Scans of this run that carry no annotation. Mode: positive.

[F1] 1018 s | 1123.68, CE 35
```text
863.53 : 3
898.62 : 2
948.65 : 1
994.58 : 8
1037.63 : 4
1061.70 : 2
1065.61 : 100
1066.69 : 3
1095.64 : 4
1105.67 : 24
1106.77 : 1
```

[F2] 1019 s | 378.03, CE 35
```text
309.97 : 100
```

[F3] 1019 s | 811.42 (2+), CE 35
```text
308.20 : 3
666.19 : 13
680.17 : 55
681.06 : 9
722.74 : 16
727.77 : 4
736.69 : 100
737.54 : 19
787.85 : 7
788.56 : 14
793.28 : 9
794.09 : 4
801.79 : 6
994.46 : 3
995.48 : 3
1065.46 : 6
1066.52 : 5
1164.57 : 15
1165.56 : 14
1166.54 : 4
1221.57 : 5
1222.58 : 6
```

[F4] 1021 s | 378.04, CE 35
```text
309.97 : 100
```

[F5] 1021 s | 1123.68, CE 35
```text
863.41 : 3
898.57 : 2
948.69 : 1
994.63 : 8
1037.65 : 4
1061.69 : 1
1065.65 : 100
1066.67 : 3
1095.61 : 4
1105.65 : 25
```

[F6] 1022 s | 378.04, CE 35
```text
309.98 : 100
```

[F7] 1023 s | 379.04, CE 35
```text
310.01 : 29
310.98 : 100
```

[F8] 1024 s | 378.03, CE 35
```text
309.97 : 100
```

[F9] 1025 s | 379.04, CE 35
```text
309.97 : 31
310.96 : 100
```

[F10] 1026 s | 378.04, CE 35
```text
309.94 : 100
```

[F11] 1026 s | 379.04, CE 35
```text
310.01 : 31
310.98 : 100
```

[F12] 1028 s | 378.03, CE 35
```text
310.00 : 100
```

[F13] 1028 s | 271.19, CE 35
```text
135.18 : 15
141.12 : 11
155.02 : 11
156.28 : 14
161.36 : 5
163.12 : 5
172.82 : 7
198.11 : 9
200.19 : 7
207.09 : 7
215.31 : 10
225.13 : 19
227.11 : 22
227.93 : 9
229.24 : 13
230.12 : 15
243.12 : 35
250.68 : 25
251.37 : 7
253.04 : 100
253.91 : 6
261.74 : 39
```

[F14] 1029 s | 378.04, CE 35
```text
309.97 : 100
```

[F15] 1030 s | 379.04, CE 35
```text
309.99 : 31
310.98 : 100
```

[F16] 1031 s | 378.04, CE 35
```text
309.99 : 100
```

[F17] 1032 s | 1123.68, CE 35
```text
863.48 : 3
898.55 : 1
948.63 : 1
994.60 : 7
1037.63 : 4
1061.68 : 1
1065.61 : 100
1066.64 : 3
1095.66 : 4
1105.64 : 23
```

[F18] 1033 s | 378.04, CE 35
```text
309.98 : 100
```

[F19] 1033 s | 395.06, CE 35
```text
185.07 : 8
215.08 : 5
233.03 : 100
351.12 : 11
377.03 : 16
```

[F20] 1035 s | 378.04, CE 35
```text
309.96 : 100
```

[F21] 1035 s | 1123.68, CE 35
```text
863.47 : 2
898.59 : 2
948.68 : 1
994.59 : 7
1037.61 : 4
1061.70 : 2
1065.64 : 100
1066.59 : 3
1095.63 : 3
1105.64 : 24
```

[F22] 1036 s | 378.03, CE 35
```text
309.95 : 100
```

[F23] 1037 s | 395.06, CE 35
```text
185.14 : 9
203.00 : 1
215.01 : 6
233.02 : 100
265.09 : 2
351.13 : 11
377.12 : 17
```

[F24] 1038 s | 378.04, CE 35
```text
309.98 : 100
```

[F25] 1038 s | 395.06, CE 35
```text
185.01 : 9
203.11 : 1
215.05 : 7
233.04 : 100
265.18 : 1
351.23 : 12
377.06 : 18
```

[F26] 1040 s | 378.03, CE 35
```text
309.98 : 100
```

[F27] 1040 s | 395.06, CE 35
```text
185.02 : 10
203.05 : 1
215.03 : 6
233.03 : 100
351.22 : 13
377.05 : 18
```

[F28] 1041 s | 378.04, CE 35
```text
309.96 : 100
```

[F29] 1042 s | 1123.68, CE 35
```text
863.47 : 3
898.58 : 2
948.62 : 1
994.60 : 7
1037.64 : 4
1061.71 : 2
1065.63 : 100
1066.58 : 3
1095.70 : 4
1105.67 : 24
```

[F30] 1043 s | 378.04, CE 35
```text
309.95 : 100
```

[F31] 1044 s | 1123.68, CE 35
```text
863.52 : 2
898.58 : 2
948.65 : 1
994.62 : 8
1037.66 : 4
1061.75 : 2
1065.62 : 100
1066.63 : 3
1095.69 : 4
1105.66 : 24
```

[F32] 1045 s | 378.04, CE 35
```text
310.00 : 100
```

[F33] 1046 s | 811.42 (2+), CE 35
```text
308.28 : 2
666.21 : 13
667.02 : 3
680.14 : 48
681.00 : 11
722.73 : 13
723.60 : 3
727.77 : 4
736.66 : 100
737.53 : 17
788.16 : 18
789.06 : 4
793.70 : 11
801.76 : 6
994.46 : 4
1065.46 : 6
1066.50 : 5
1164.54 : 14
1165.58 : 12
1166.61 : 3
1221.58 : 6
1222.58 : 5
```

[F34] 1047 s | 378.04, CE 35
```text
309.96 : 100
```

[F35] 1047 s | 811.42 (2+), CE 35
```text
666.15 : 14
680.11 : 53
681.00 : 10
722.70 : 14
723.54 : 5
727.71 : 4
728.52 : 4
736.66 : 100
737.47 : 25
788.14 : 18
788.99 : 5
793.65 : 9
801.73 : 6
994.47 : 4
995.38 : 3
1065.48 : 6
1066.50 : 6
1164.56 : 15
1165.55 : 13
1166.59 : 5
1221.56 : 6
1222.64 : 6
```

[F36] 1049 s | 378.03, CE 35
```text
309.98 : 100
```

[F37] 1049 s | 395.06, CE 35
```text
185.10 : 12
215.09 : 7
233.05 : 100
377.10 : 34
```

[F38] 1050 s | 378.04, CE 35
```text
310.01 : 100
```

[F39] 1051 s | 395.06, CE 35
```text
185.03 : 12
215.03 : 8
233.03 : 100
377.08 : 39
```

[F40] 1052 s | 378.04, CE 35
```text
309.96 : 100
```

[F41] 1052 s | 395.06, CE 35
```text
185.04 : 11
215.12 : 7
233.04 : 100
377.08 : 44
```

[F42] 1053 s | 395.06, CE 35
```text
185.02 : 11
215.07 : 7
233.03 : 100
377.08 : 45
```

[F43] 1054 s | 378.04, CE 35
```text
309.96 : 100
```

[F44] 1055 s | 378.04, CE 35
```text
309.98 : 100
```

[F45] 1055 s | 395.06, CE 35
```text
185.10 : 14
215.11 : 8
233.03 : 100
377.07 : 50
```

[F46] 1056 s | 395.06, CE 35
```text
185.01 : 12
215.11 : 8
233.03 : 100
377.07 : 50
```

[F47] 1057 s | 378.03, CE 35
```text
309.98 : 100
```

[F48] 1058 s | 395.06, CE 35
```text
185.02 : 13
215.12 : 8
233.03 : 100
377.04 : 49
```

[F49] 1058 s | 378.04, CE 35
```text
309.98 : 100
```

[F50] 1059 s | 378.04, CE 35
```text
309.97 : 100
```

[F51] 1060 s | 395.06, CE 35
```text
185.11 : 12
215.09 : 8
233.04 : 100
377.14 : 56
```

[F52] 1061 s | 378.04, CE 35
```text
309.99 : 100
```

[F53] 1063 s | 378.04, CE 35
```text
310.00 : 100
```

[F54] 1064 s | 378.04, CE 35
```text
309.95 : 100
```

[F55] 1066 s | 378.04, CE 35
```text
310.00 : 100
```

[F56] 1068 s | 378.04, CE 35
```text
309.96 : 100
```

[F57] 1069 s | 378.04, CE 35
```text
309.95 : 100
```

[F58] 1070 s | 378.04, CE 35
```text
309.98 : 100
```

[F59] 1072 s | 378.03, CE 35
```text
309.93 : 100
```

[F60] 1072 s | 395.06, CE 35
```text
185.03 : 12
215.10 : 7
233.02 : 100
377.13 : 51
```

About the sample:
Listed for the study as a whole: Glycyrrhiza glabra, Glycyrrhiza pallidiflora, Glycyrrhiza uralensis
Mass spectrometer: LTQ-FT (Thermo Fisher Scientific)
Sample: isolate: KDRI2022_SE34_GU0001; tissue: leaf; organism: Glycyrrhiza uralensis
Project: Comparison of leaf metabolits among Glycyrrhiza species
